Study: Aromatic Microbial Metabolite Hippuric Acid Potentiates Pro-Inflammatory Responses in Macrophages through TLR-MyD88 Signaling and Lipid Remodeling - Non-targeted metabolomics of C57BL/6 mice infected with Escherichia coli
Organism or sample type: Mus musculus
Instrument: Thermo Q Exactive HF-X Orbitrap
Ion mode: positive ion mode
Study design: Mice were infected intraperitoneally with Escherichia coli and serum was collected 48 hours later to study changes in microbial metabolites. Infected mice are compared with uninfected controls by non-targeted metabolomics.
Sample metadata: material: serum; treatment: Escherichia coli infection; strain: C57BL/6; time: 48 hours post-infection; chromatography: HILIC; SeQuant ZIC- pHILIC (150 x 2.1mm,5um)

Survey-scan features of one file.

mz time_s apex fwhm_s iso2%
748.583 614 2.9e5 20 -
483.016 615 7.0e5 14 -
747.392 615 4.4e5 20 -
710.924 615 4.1e5 16 -
744.587 615 2.9e5 18 -
674.673 615 2.6e5 10 -
748.486 615 2.5e5 6 -
250.038 616 3.4e5 14 -
744.442 616 2.7e5 9 -
679.882 617 4.5e5 6 -
370.074 617 3.9e5 14 -
744.824 617 3.1e5 11 -
747.440 617 2.7e5 20 -
742.241 618 3.0e5 11 -
144.983 619 1.9e6 93 -
276.156 619 1.3e6 9 -
146.981 619 7.2e5 99 -
744.634 619 5.1e5 25 -
710.697 619 3.3e5 12 -
747.487 619 2.8e5 17 -
747.345 621 4.3e5 31 -
653.979 621 3.3e5 11 -
278.910 621 3.1e5 33 -
710.970 622 3.8e5 11 -
744.777 622 3.6e5 27 -
651.723 622 2.8e5 14 -
748.537 622 2.4e5 6 -
223.075 623 4.1e5 11 -
283.019 623 4.0e5 11 -
744.682 623 3.9e5 34 -
744.490 623 3.1e5 20 -
219.006 623 2.6e5 10 -
243.027 624 7.7e5 9 -
674.765 624 4.3e5 27 -
261.038 624 4.0e5 9 -
357.123 624 3.0e5 23 -
142.948 627 4.4e5 42 -
212.091 627 4.1e5 62 -
353.135 630 6.7e5 10 -
710.741 630 3.9e5 9 -
